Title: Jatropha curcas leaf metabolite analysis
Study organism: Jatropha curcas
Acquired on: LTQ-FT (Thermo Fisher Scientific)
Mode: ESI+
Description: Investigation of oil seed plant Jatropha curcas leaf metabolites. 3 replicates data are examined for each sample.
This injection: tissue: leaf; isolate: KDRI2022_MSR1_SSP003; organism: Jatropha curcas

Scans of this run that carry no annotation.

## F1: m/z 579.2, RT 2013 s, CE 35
strong, above 20% of base peak: 271.1
weak, below 20%: 433.1

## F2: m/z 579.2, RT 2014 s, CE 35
strong, above 20% of base peak: 271.1
weak, below 20%: 433.0

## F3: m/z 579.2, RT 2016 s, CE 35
strong, above 20% of base peak: 271.1
weak, below 20%: 433.0

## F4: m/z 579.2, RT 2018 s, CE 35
strong, above 20% of base peak: 271.1
weak, below 20%: 433.1

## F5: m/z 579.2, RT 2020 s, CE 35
strong, above 20% of base peak: 271.1
weak, below 20%: 433.1

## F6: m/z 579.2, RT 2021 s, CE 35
strong, above 20% of base peak: 271.1
weak, below 20%: 433.1

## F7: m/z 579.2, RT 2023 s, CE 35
strong, above 20% of base peak: 271.1
weak, below 20%: 433.0

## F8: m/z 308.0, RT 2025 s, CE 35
strong, above 20% of base peak: 202.1	244.1	265.9	280.0
weak, below 20%: 175.0	180.1	208.1	209.1	238.0	245.1

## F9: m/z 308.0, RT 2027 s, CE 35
strong, above 20% of base peak: 202.0	244.0	266.0	280.0
weak, below 20%: 175.0	180.1	208.1	209.1	238.0	245.0

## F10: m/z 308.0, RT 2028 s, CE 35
strong, above 20% of base peak: 202.0	244.0	265.9	280.0
weak, below 20%: 175.0	208.1	209.2	245.1

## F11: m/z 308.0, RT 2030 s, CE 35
strong, above 20% of base peak: 202.0	244.1	266.0	280.0
weak, below 20%: 174.9	180.1	208.1	209.2	245.1

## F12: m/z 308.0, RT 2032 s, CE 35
strong, above 20% of base peak: 202.0	244.1	266.0	280.0
weak, below 20%: 175.0	180.2	208.1	209.2	237.9	245.1

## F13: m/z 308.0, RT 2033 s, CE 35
strong, above 20% of base peak: 202.0	244.0	265.9	280.0
weak, below 20%: 175.0	180.1	208.1	209.2	238.0	245.1

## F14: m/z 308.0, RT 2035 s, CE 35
strong, above 20% of base peak: 202.0	244.1	266.0	280.0
weak, below 20%: 175.0	180.1	208.1	209.1	245.0

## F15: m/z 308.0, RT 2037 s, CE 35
strong, above 20% of base peak: 202.0	244.0	265.9	280.0
weak, below 20%: 175.0	180.0	208.1	209.1	238.1	245.1

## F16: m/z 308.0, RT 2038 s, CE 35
strong, above 20% of base peak: 202.0	244.1	266.0	280.0
weak, below 20%: 175.0	208.2	209.1	238.0	245.1

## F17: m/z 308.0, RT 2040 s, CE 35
strong, above 20% of base peak: 202.0	244.0	266.0	280.0
weak, below 20%: 175.1	180.1	208.1	209.1	238.1	245.1

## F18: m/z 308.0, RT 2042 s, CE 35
strong, above 20% of base peak: 202.0	244.1	266.0	280.0
weak, below 20%: 175.0	180.1	208.1	209.1	237.9	245.1

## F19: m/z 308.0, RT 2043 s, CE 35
strong, above 20% of base peak: 202.0	244.0	265.9	280.0
weak, below 20%: 175.1	180.1	208.1	209.2	238.1	245.1

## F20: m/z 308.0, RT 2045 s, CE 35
strong, above 20% of base peak: 202.0	244.0	266.0	280.0
weak, below 20%: 175.0	208.1	209.1	245.1

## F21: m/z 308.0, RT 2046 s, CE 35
strong, above 20% of base peak: 202.0	244.0	265.9	280.1
weak, below 20%: 175.1	180.1	208.1	209.2	245.1

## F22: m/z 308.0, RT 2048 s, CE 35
strong, above 20% of base peak: 202.0	244.1	266.0	280.0
weak, below 20%: 175.1	208.1	209.2	238.0	245.1

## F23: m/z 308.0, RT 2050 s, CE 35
strong, above 20% of base peak: 202.0	244.1	265.9	280.0
weak, below 20%: 175.1	208.1	209.2	238.1	245.1

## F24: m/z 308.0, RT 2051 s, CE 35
strong, above 20% of base peak: 202.0	244.0	266.0	280.0
weak, below 20%: 175.1	180.1	208.1	209.1	238.0	245.1

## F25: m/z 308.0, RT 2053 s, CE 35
strong, above 20% of base peak: 202.0	244.0	266.0	280.0
weak, below 20%: 175.0	180.1	208.1	209.2	245.1

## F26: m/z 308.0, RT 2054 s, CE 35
strong, above 20% of base peak: 202.1	244.1	266.0	280.0
weak, below 20%: 175.0	180.1	208.1	209.1	216.1	245.1

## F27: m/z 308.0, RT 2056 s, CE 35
strong, above 20% of base peak: 202.1	244.1	266.0	280.0
weak, below 20%: 175.0	208.1	209.1	238.0	245.1

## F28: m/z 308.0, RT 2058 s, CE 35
strong, above 20% of base peak: 202.0	244.1	266.0	280.0
weak, below 20%: 175.0	208.1	209.1	245.1

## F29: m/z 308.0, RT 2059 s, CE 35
strong, above 20% of base peak: 202.0	244.1	265.9	280.0
weak, below 20%: 175.0	180.1	208.1	209.1	238.0	245.1

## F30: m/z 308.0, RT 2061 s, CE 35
strong, above 20% of base peak: 202.1	244.1	266.0	280.0
weak, below 20%: 175.0	180.1	208.1	209.1	245.0

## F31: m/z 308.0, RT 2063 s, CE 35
strong, above 20% of base peak: 202.1	244.0	266.0	280.0
weak, below 20%: 175.1	180.1	208.1	209.1	245.1

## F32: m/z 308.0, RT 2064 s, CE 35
strong, above 20% of base peak: 202.1	244.1	266.0	280.0
weak, below 20%: 175.0	180.2	208.1	209.1	237.9	245.1

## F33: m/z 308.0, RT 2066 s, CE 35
strong, above 20% of base peak: 202.0	244.0	266.0	280.0
weak, below 20%: 175.0	180.1	208.1	209.2	238.1	245.1

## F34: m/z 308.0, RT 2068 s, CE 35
strong, above 20% of base peak: 202.0	244.1	265.9	280.0
weak, below 20%: 175.0	180.1	208.1	209.2	238.0	245.0

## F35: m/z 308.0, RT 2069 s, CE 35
strong, above 20% of base peak: 202.0	244.1	265.9	280.0
weak, below 20%: 175.1	180.2	208.1	209.1	238.0	245.1

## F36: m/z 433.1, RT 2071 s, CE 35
strong, above 20% of base peak: 271.1

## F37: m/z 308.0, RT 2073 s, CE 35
strong, above 20% of base peak: 202.0	244.0	265.9	280.0
weak, below 20%: 175.1	180.1	208.0	209.1	238.1	245.1

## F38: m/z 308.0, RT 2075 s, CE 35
strong, above 20% of base peak: 202.0	244.1	266.0	280.0
weak, below 20%: 175.0	180.1	208.1	209.1	238.0	245.1

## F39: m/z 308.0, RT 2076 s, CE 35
strong, above 20% of base peak: 202.0	244.0	265.9	280.0
weak, below 20%: 175.0	180.2	208.1	209.2	245.1

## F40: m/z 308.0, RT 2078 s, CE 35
strong, above 20% of base peak: 202.1	244.0	265.9	280.0
weak, below 20%: 175.0	180.1	208.1	209.1	245.0

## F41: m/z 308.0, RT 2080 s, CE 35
strong, above 20% of base peak: 202.1	244.0	266.0	280.0
weak, below 20%: 175.1	180.1	208.1	209.1	238.0	245.1

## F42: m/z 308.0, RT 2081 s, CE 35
strong, above 20% of base peak: 202.0	244.1	265.9	280.0
weak, below 20%: 175.0	180.1	208.1	209.2	245.1

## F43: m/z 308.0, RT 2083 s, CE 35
strong, above 20% of base peak: 202.1	244.0	266.0	280.0
weak, below 20%: 175.1	180.1	208.1	209.1	245.1

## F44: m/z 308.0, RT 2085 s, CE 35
strong, above 20% of base peak: 202.0	244.1	265.9	280.0
weak, below 20%: 174.9	180.1	208.1	209.2	245.0

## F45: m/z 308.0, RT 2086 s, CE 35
strong, above 20% of base peak: 202.1	244.1	265.9	280.0
weak, below 20%: 175.0	208.1	209.1	245.1

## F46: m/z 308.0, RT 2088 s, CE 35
strong, above 20% of base peak: 202.0	244.0	266.0	280.0
weak, below 20%: 175.0	208.1	209.2	245.1

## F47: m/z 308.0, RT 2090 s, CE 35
strong, above 20% of base peak: 202.1	244.1	266.0	280.0
weak, below 20%: 175.1	180.2	208.1	209.1	245.1

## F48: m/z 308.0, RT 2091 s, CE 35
strong, above 20% of base peak: 202.0	244.0	266.0	280.0
weak, below 20%: 175.0	180.2	208.1	209.2	245.0

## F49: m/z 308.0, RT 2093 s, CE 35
strong, above 20% of base peak: 202.1	244.0	266.0	280.0
weak, below 20%: 175.0	180.1	208.1	209.1	245.1

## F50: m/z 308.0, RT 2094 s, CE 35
strong, above 20% of base peak: 202.1	244.0	266.0	280.0
weak, below 20%: 175.0	180.0	208.1	209.1	237.9	245.0

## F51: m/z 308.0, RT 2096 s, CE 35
strong, above 20% of base peak: 202.1	244.1	266.0	280.0
weak, below 20%: 175.0	208.1	209.2	238.1	245.1

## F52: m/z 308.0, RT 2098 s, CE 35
strong, above 20% of base peak: 202.0	244.0	266.0	280.0
weak, below 20%: 175.0	180.1	208.1	209.1	238.1	245.1

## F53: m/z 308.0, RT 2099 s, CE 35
strong, above 20% of base peak: 202.0	244.1	265.9	280.1
weak, below 20%: 175.0	180.1	208.1	209.1	238.0	245.1

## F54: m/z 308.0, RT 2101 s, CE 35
strong, above 20% of base peak: 202.1	244.1	266.0	280.0
weak, below 20%: 175.0	180.1	208.1	209.1	237.9	245.1

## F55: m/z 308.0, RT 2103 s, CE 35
strong, above 20% of base peak: 202.0	244.0	266.0	280.0
weak, below 20%: 175.1	180.2	208.1	209.1	238.0	245.1

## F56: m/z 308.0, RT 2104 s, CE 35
strong, above 20% of base peak: 202.0	244.0	266.0	280.1
weak, below 20%: 175.0	180.1	208.1	209.1	238.0	245.1

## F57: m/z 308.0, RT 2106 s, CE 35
strong, above 20% of base peak: 202.1	244.1	265.9	280.0
weak, below 20%: 175.1	208.1	209.2	238.0	245.0

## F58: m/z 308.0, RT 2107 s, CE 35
strong, above 20% of base peak: 202.0	244.1	265.9	280.0
weak, below 20%: 175.0	180.1	208.1	209.2	238.0	245.1

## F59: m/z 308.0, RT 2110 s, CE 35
strong, above 20% of base peak: 202.1	244.1	265.9	280.0
weak, below 20%: 175.0	180.2	208.1	209.2	238.1	245.1

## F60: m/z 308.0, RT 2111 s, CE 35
strong, above 20% of base peak: 202.0	244.1	266.0	280.0
weak, below 20%: 175.0	180.1	208.1	209.1	238.0	245.1

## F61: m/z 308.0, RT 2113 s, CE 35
strong, above 20% of base peak: 202.0	244.0	266.0	280.0
weak, below 20%: 175.0	180.0	208.1	209.2	245.1

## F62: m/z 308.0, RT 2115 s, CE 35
strong, above 20% of base peak: 202.0	244.1	265.9	280.0
weak, below 20%: 175.0	180.2	208.0	209.0	245.1

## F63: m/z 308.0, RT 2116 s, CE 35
strong, above 20% of base peak: 202.0	244.1	266.0	280.0
weak, below 20%: 175.0	208.1	209.1	245.1

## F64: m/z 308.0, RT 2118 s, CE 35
strong, above 20% of base peak: 202.0	244.0	266.0	280.0
weak, below 20%: 175.0	180.0	208.1	209.1	223.0	245.1

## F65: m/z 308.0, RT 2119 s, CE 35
strong, above 20% of base peak: 202.1	244.0	265.9	280.0
weak, below 20%: 175.1	208.1	209.2	245.0

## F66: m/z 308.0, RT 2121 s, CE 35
strong, above 20% of base peak: 202.0	244.1	265.9	280.0
weak, below 20%: 175.1	180.2	208.1	209.2	238.0	245.1

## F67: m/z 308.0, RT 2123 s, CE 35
strong, above 20% of base peak: 202.0	244.1	266.0	280.0
weak, below 20%: 175.0	180.1	208.1	209.1	238.0	245.1

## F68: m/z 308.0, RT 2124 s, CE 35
strong, above 20% of base peak: 202.0	244.0	266.0	280.0
weak, below 20%: 175.0	180.1	208.1	209.1	245.0

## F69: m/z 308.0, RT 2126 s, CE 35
strong, above 20% of base peak: 202.0	244.0	266.0	280.1
weak, below 20%: 175.0	180.1	208.1	209.1	245.0

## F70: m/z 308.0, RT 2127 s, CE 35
strong, above 20% of base peak: 202.0	244.1	265.9	280.0
weak, below 20%: 175.1	180.1	208.1	209.1	238.0	245.2

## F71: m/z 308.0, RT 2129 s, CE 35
strong, above 20% of base peak: 202.0	244.1	266.0	280.0
weak, below 20%: 175.1	180.1	208.1	209.1	238.0	245.1

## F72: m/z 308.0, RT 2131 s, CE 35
strong, above 20% of base peak: 202.0	244.1	265.9	280.0
weak, below 20%: 175.0	180.1	208.1	209.1	245.1

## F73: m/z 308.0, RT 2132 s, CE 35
strong, above 20% of base peak: 202.0	244.1	265.9	280.0
weak, below 20%: 175.0	180.1	208.1	209.1	245.1

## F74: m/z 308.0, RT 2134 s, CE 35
strong, above 20% of base peak: 202.0	244.1	265.9	280.0
weak, below 20%: 175.0	180.1	208.1	209.2	245.1

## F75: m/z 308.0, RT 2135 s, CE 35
strong, above 20% of base peak: 202.0	244.1	265.9	280.0
weak, below 20%: 175.0	208.1	209.2	238.1	245.1

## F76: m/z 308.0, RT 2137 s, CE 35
strong, above 20% of base peak: 202.1	244.1	266.0	280.0
weak, below 20%: 175.0	180.1	208.1	209.1	238.1	245.1

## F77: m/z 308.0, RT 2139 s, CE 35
strong, above 20% of base peak: 202.0	244.1	265.9	280.0
weak, below 20%: 174.9	180.2	208.1	209.1	238.1	245.1

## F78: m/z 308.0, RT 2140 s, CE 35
strong, above 20% of base peak: 202.0	244.1	266.0	280.0
weak, below 20%: 175.1	180.2	208.1	209.1	238.0	245.1

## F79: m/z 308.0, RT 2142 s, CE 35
strong, above 20% of base peak: 202.0	244.1	266.0	280.0
weak, below 20%: 175.0	180.1	208.1	209.2	245.0

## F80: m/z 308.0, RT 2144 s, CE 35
strong, above 20% of base peak: 202.0	244.1	266.0	280.0
weak, below 20%: 175.0	180.2	208.1	209.1	238.1	245.1

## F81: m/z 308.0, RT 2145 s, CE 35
strong, above 20% of base peak: 202.0	244.0	266.0	280.0
weak, below 20%: 174.9	180.2	208.1	209.1	238.1	245.1

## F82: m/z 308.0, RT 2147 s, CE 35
strong, above 20% of base peak: 202.0	244.0	265.9	280.0
weak, below 20%: 175.1	180.1	208.0	209.1	245.1

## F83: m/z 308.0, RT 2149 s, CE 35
strong, above 20% of base peak: 202.1	244.1	266.0	280.0
weak, below 20%: 175.1	180.0	208.1	209.1	216.1	245.1

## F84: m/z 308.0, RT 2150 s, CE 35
strong, above 20% of base peak: 202.0	244.0	266.0	280.0
weak, below 20%: 175.0	180.2	208.1	209.2	245.1

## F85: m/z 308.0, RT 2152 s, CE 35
strong, above 20% of base peak: 202.0	244.1	266.0	280.1
weak, below 20%: 175.0	180.2	208.1	209.1	245.1

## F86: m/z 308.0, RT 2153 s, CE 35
strong, above 20% of base peak: 202.0	244.0	265.9	280.0
weak, below 20%: 175.0	180.0	208.1	209.1	245.1

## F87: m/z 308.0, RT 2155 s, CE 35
strong, above 20% of base peak: 202.0	244.0	266.0	280.0
weak, below 20%: 175.0	180.1	208.1	209.1	238.1	245.1

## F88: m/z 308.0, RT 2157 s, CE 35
strong, above 20% of base peak: 202.0	244.1	266.0	280.0
weak, below 20%: 175.0	208.1	209.1	238.0	245.1

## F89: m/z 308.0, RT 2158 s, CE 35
strong, above 20% of base peak: 202.0	244.1	266.0	280.0
weak, below 20%: 175.0	180.1	208.1	209.2	238.0	245.2

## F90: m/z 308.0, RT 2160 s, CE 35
strong, above 20% of base peak: 202.0	244.0	266.0	280.0
weak, below 20%: 175.0	180.2	208.1	209.1	245.0

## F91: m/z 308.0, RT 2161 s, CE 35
strong, above 20% of base peak: 202.1	244.0	266.0	280.0
weak, below 20%: 175.0	180.0	208.1	209.2	245.0

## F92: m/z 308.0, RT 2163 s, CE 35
strong, above 20% of base peak: 202.0	244.0	266.0	280.0
weak, below 20%: 175.0	180.1	208.1	209.1	245.0

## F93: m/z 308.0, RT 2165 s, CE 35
strong, above 20% of base peak: 202.0	244.1	265.9	280.0
weak, below 20%: 175.0	180.1	208.1	209.1	238.0	245.1

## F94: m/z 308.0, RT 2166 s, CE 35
strong, above 20% of base peak: 202.1	244.1	266.0	280.1
weak, below 20%: 175.0	180.2	208.1	209.2	237.9	245.1

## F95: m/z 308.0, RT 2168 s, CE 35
strong, above 20% of base peak: 202.0	244.1	265.9	280.1
weak, below 20%: 175.1	180.0	208.1	209.1	245.1

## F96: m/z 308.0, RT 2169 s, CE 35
strong, above 20% of base peak: 202.0	244.1	266.0	280.0
weak, below 20%: 175.0	180.1	208.1	209.1	245.1

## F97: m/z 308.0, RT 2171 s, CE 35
strong, above 20% of base peak: 202.1	244.1	265.9	280.0
weak, below 20%: 175.0	208.1	209.2	245.0

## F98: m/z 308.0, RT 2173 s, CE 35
strong, above 20% of base peak: 202.1	244.1	266.0	280.0
weak, below 20%: 175.0	180.1	208.1	209.1	238.0	245.1

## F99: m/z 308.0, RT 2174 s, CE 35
strong, above 20% of base peak: 202.0	244.0	266.0	280.0
weak, below 20%: 175.0	180.1	208.1	209.1	245.1

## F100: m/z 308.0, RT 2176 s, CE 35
strong, above 20% of base peak: 202.0	244.0	266.0	280.0
weak, below 20%: 175.0	208.1	209.1	245.0
